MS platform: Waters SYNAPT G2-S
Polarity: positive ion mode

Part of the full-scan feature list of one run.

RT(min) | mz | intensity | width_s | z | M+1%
7.75 | 304.175 | 3.1e4 | 5 | 1 | 14
7.76 | 226.107 | 8.8e3 | 36 | - | -
7.76 | 422.144 | 7.3e3 | 5 | 1 | 21
7.78 | 392.133 | 2.3e4 | 6 | 1 | 21
7.78 | 334.186 | 4.4e3 | 8 | 1 | 24
7.83 | 340.063 | 3.2e3 | 6 | - | -
7.86 | 289.150 | 1.4e4 | 6 | - | -
7.86 | 283.041 | 4.8e3 | 8 | - | -
7.86 | 261.144 | 3.3e3 | 7 | 1 | 16
7.90 | 422.194 | 3.9e3 | 6 | 1 | 25
7.91 | 189.087 | 3.6e3 | 24 | - | -
7.91 | 271.128 | 2.9e3 | 5 | - | -
7.95 | 328.139 | 3.6e3 | 16 | 1 | 23
7.96 | 266.123 | 5.7e3 | 18 | - | -
7.96 | 334.185 | 5.6e3 | 6 | 1 | 12
7.98 | 382.076 | 2.6e4 | 4 | 1 | 18
7.98 | 206.044 | 1.3e4 | 4 | 1 | 10
7.98 | 291.160 | 4.6e3 | 10 | - | -
8.02 | 305.076 | 4.6e3 | 5 | 1 | 16
8.03 | 286.139 | 1.5e4 | 25 | 1 | 15
8.03 | 256.081 | 4.9e3 | 6 | 1 | 13
8.03 | 343.160 | 3.5e3 | 20 | 1 | 18
8.05 | 248.113 | 2.2e4 | 21 | 1 | 11
8.07 | 241.129 | 1.8e4 | 8 | 1 | 11
8.07 | 332.169 | 3.2e3 | 7 | - | -
8.10 | 255.064 | 2.9e3 | 6 | - | -
8.11 | 212.052 | 5.1e3 | 6 | - | -
8.11 | 130.050 | 4.3e3 | 7 | 1 | 6
8.13 | 437.238 | 3.8e3 | 7 | 1 | 27
8.13 | 413.239 | 3.7e3 | 7 | 1 | 27
8.13 | 231.097 | 3.5e3 | 22 | 1 | 14
8.15 | 290.159 | 5.4e4 | 5 | 1 | 13
8.15 | 314.123 | 1.4e4 | 15 | 1 | 17
8.15 | 121.065 | 4.0e3 | 16 | - | -
8.15 | 142.050 | 2.8e3 | 7 | 1 | 9
8.16 | 138.091 | 4.1e3 | 15 | 1 | 13
8.22 | 255.134 | 1.0e5 | 8 | 1 | 10
8.22 | 210.112 | 9.6e3 | 8 | 1 | 13
8.23 | 284.043 | 4.4e3 | 5 | 1 | 14
8.23 | 192.102 | 3.1e3 | 9 | 1 | 12
8.23 | 319.160 | 2.8e3 | 5 | 1 | 24
8.28 | 175.071 | 8.7e3 | 9 | - | -
8.28 | 157.061 | 3.6e3 | 7 | 1 | 9
8.30 | 276.144 | 9.0e4 | 5 | 1 | 11
8.30 | 262.128 | 3.3e4 | 5 | 1 | 11
8.30 | 356.133 | 5.9e3 | 12 | - | -
8.30 | 227.113 | 5.0e3 | 14 | 1 | 15
8.34 | 259.140 | 4.2e3 | 17 | 1 | 13
8.36 | 334.186 | 4.7e3 | 6 | - | -
8.42 | 252.072 | 4.6e3 | 5 | - | -
8.43 | 176.066 | 6.4e3 | 6 | - | -
8.45 | 259.129 | 1.6e4 | 5 | 1 | 13
8.45 | 213.123 | 6.8e3 | 5 | 1 | 11
8.45 | 178.071 | 6.5e3 | 6 | 1 | 9
8.45 | 160.060 | 3.4e3 | 7 | - | -
8.47 | 114.055 | 4.0e3 | 6 | - | -
8.48 | 453.124 | 2.2e4 | 13 | 1 | 18
8.48 | 303.155 | 6.1e3 | 5 | - | -
8.50 | 277.093 | 3.1e3 | 13 | - | -
8.52 | 365.173 | 2.5e4 | 7 | 1 | 17
8.54 | 165.055 | 3.1e3 | 5 | - | -
8.54 | 183.065 | 3.0e3 | 5 | - | -
8.55 | 306.154 | 9.7e3 | 5 | 1 | 13
8.59 | 467.249 | 4.5e4 | 6 | 1 | 20
8.63 | 384.114 | 4.9e3 | 5 | 1 | 18
8.63 | 177.039 | 4.2e3 | 6 | - | -
8.63 | 391.027 | 3.0e3 | 6 | - | -
8.63 | 472.191 | 2.8e3 | 6 | - | -
8.65 | 351.158 | 8.5e3 | 17 | - | -
8.65 | 205.082 | 5.0e3 | 6 | 1 | 8
8.65 | 159.076 | 3.5e3 | 6 | - | -
8.67 | 350.180 | 4.7e3 | 5 | 1 | 18
8.68 | 298.052 | 1.5e4 | 5 | 1 | 11
8.68 | 245.113 | 6.0e3 | 5 | 1 | 10
8.68 | 283.128 | 3.2e3 | 10 | 1 | 21
8.72 | 261.144 | 3.9e4 | 5 | 1 | 11
8.75 | 473.175 | 1.6e4 | 7 | 1 | 22
8.77 | 254.102 | 3.5e3 | 27 | 1 | 21
8.80 | 291.155 | 3.8e3 | 11 | 1 | 20
8.82 | 543.131 | 5.7e3 | 14 | 1 | 23
8.84 | 309.165 | 5.1e3 | 10 | - | -
8.87 | 203.150 | 9.3e4 | 7 | 1 | 8
8.87 | 191.066 | 9.9e3 | 5 | - | -
8.87 | 241.031 | 7.4e3 | 13 | 1 | 8
8.87 | 527.157 | 6.7e3 | 13 | - | -
8.87 | 695.234 | 6.4e3 | 5 | 1 | 26
8.87 | 145.061 | 5.0e3 | 6 | - | -
8.87 | 271.104 | 4.8e3 | 6 | 1 | 17
8.87 | 158.129 | 4.5e3 | 7 | 1 | 13
8.87 | 116.070 | 4.4e3 | 8 | 1 | 7
8.87 | 172.108 | 4.4e3 | 10 | 1 | 12
8.90 | 248.113 | 6.5e3 | 5 | 1 | 13
8.90 | 332.156 | 5.4e3 | 6 | 1 | 17
8.90 | 163.060 | 3.9e3 | 22 | - | -
8.97 | 707.996 | 2.6e4 | 7 | 1 | 22
8.97 | 593.002 | 1.8e4 | 7 | 1 | 26
8.97 | 822.990 | 1.7e4 | 7 | 1 | 28
8.97 | 248.022 | 9.8e3 | 8 | - | -
8.97 | 478.008 | 9.7e3 | 8 | 1 | 14
8.97 | 363.015 | 6.7e3 | 8 | - | -
8.97 | 650.499 | 6.4e3 | 7 | 1 | 60
8.97 | 765.492 | 5.9e3 | 6 | 1 | 76
8.97 | 535.505 | 5.8e3 | 7 | 1 | 40
8.97 | 133.028 | 3.5e3 | 9 | - | -
9.04 | 332.156 | 5.8e3 | 4 | 1 | 14
9.04 | 309.165 | 5.6e3 | 12 | 1 | 14
9.04 | 291.155 | 3.7e3 | 11 | - | -
9.04 | 522.201 | 2.9e3 | 15 | 1 | 18
9.06 | 325.113 | 8.5e3 | 10 | 1 | 17
9.06 | 145.050 | 2.7e3 | 23 | 1 | 11
9.12 | 333.140 | 6.2e3 | 7 | - | -
9.12 | 295.150 | 3.2e3 | 12 | 1 | 20
9.20 | 130.050 | 2.8e3 | 7 | - | -
9.20 | 203.066 | 2.8e3 | 6 | 1 | 10
9.29 | 399.144 | 5.5e3 | 8 | 1 | 18
9.31 | 250.094 | 6.8e3 | 9 | 1 | 14
9.32 | 333.140 | 4.5e4 | 4 | 1 | 13
9.32 | 239.139 | 4.1e3 | 7 | 1 | 15
9.36 | 225.123 | 9.1e4 | 7 | 1 | 11
9.36 | 130.086 | 3.5e4 | 7 | 1 | 6
9.36 | 353.112 | 9.4e3 | 5 | - | -
9.36 | 319.161 | 4.9e3 | 13 | 1 | 14
9.36 | 287.135 | 4.0e3 | 5 | 1 | 13
9.38 | 134.027 | 4.1e3 | 8 | 1 | 8
9.38 | 223.075 | 3.9e3 | 12 | 1 | 9
9.46 | 247.140 | 4.2e3 | 7 | 1 | 7
9.51 | 219.134 | 5.7e3 | 6 | 1 | 9
9.51 | 254.102 | 4.4e3 | 48 | 1 | 19
9.51 | 428.175 | 3.4e3 | 6 | 1 | 22
9.52 | 309.166 | 1.3e4 | 12 | 1 | 14
9.52 | 291.155 | 8.3e3 | 13 | 1 | 15
9.64 | 837.298 | 5.0e3 | 8 | 1 | 32
9.68 | 526.126 | 4.5e3 | 9 | - | -
9.72 | 469.105 | 1.4e4 | 5 | 1 | 20
9.72 | 262.140 | 9.2e3 | 8 | 1 | 16
9.79 | 758.221 | 3.0e3 | 78 | - | -
9.84 | 469.105 | 2.0e4 | 5 | 1 | 18
9.84 | 226.107 | 5.5e3 | 48 | - | -
9.86 | 297.145 | 1.1e5 | 43 | 1 | 14
9.88 | 205.118 | 3.2e3 | 11 | 1 | 11
9.90 | 242.161 | 4.9e3 | 7 | 1 | 17
9.90 | 130.086 | 4.4e3 | 8 | 1 | 8
9.95 | 520.983 | 3.7e3 | 5 | - | -
9.98 | 423.008 | 2.8e4 | 6 | 1 | 12
9.98 | 615.034 | 1.1e4 | 6 | 1 | 20
9.98 | 404.997 | 6.5e3 | 6 | 1 | 13
9.98 | 215.017 | 5.2e3 | 21 | - | -
9.98 | 230.982 | 3.0e3 | 7 | - | -
9.99 | 637.004 | 4.1e3 | 7 | 1 | 36
9.99 | 829.031 | 4.0e3 | 7 | 1 | 36
9.99 | 426.004 | 3.0e3 | 7 | - | -
10.01 | 407.030 | 1.4e5 | 15 | 1 | 21
10.01 | 389.020 | 4.7e4 | 15 | 1 | 23
10.01 | 371.009 | 1.1e4 | 15 | 1 | 27
10.01 | 444.983 | 6.2e3 | 16 | - | -
10.01 | 345.030 | 4.8e3 | 18 | 1 | 27
10.01 | 239.040 | 4.3e3 | 16 | 1 | 22
10.01 | 150.040 | 3.2e3 | 8 | - | -
10.03 | 621.026 | 3.2e4 | 14 | 1 | 42
10.03 | 429.000 | 2.1e4 | 19 | 1 | 46
10.03 | 813.053 | 1.5e4 | 11 | 1 | 50
10.03 | 301.040 | 1.1e4 | 16 | 1 | 26
10.03 | 526.976 | 7.6e3 | 18 | 1 | 35
10.03 | 835.023 | 6.5e3 | 6 | 1 | 65
10.03 | 642.996 | 5.0e3 | 6 | 1 | 62
10.03 | 525.012 | 3.8e3 | 6 | 2 | 80
10.03 | 526.012 | 3.8e3 | 7 | 2 | 63
10.03 | 150.040 | 3.5e3 | 25 | - | -
10.03 | 429.500 | 3.2e3 | 6 | - | -
10.03 | 418.014 | 2.7e3 | 7 | 2 | 80
10.04 | 719.002 | 3.5e3 | 14 | 1 | 50
10.10 | 175.119 | 8.3e3 | 21 | 1 | 9
10.15 | 169.035 | 3.6e3 | 24 | - | -
10.16 | 184.073 | 4.4e3 | 7 | - | -
10.16 | 194.030 | 3.3e3 | 26 | - | -
10.18 | 275.025 | 3.5e4 | 25 | 1 | 20
10.18 | 171.014 | 6.5e3 | 24 | 1 | 17
10.18 | 213.024 | 5.5e3 | 23 | 1 | 25
10.18 | 291.130 | 4.8e3 | 5 | 1 | 13
10.18 | 114.066 | 4.5e3 | 14 | 1 | 6
10.18 | 256.030 | 4.4e3 | 24 | - | -
10.18 | 260.172 | 3.9e3 | 15 | 1 | 17
10.18 | 166.035 | 3.8e3 | 23 | - | -
10.18 | 185.030 | 3.2e3 | 25 | 1 | 21
10.20 | 124.024 | 7.6e3 | 29 | 1 | 17
10.20 | 290.146 | 3.9e3 | 13 | - | -
10.22 | 737.157 | 4.0e3 | 13 | 1 | 46
10.26 | 523.161 | 1.2e4 | 13 | 1 | 31
10.30 | 309.165 | 2.1e5 | 13 | 1 | 11
10.30 | 273.144 | 5.1e4 | 12 | 1 | 11
10.30 | 225.123 | 5.0e4 | 12 | 1 | 12
10.30 | 291.155 | 4.8e4 | 11 | 1 | 12
10.30 | 128.071 | 9.9e3 | 13 | 1 | 7
10.30 | 331.135 | 7.0e3 | 13 | 1 | 24
10.30 | 255.134 | 5.8e3 | 12 | 1 | 13
10.30 | 715.187 | 4.5e3 | 11 | 1 | 32
10.30 | 147.113 | 3.4e3 | 15 | 1 | 15
10.30 | 429.111 | 3.1e3 | 15 | - | -
10.38 | 312.980 | 6.0e3 | 34 | 1 | 20
10.42 | 189.160 | 7.3e4 | 17 | 1 | 10
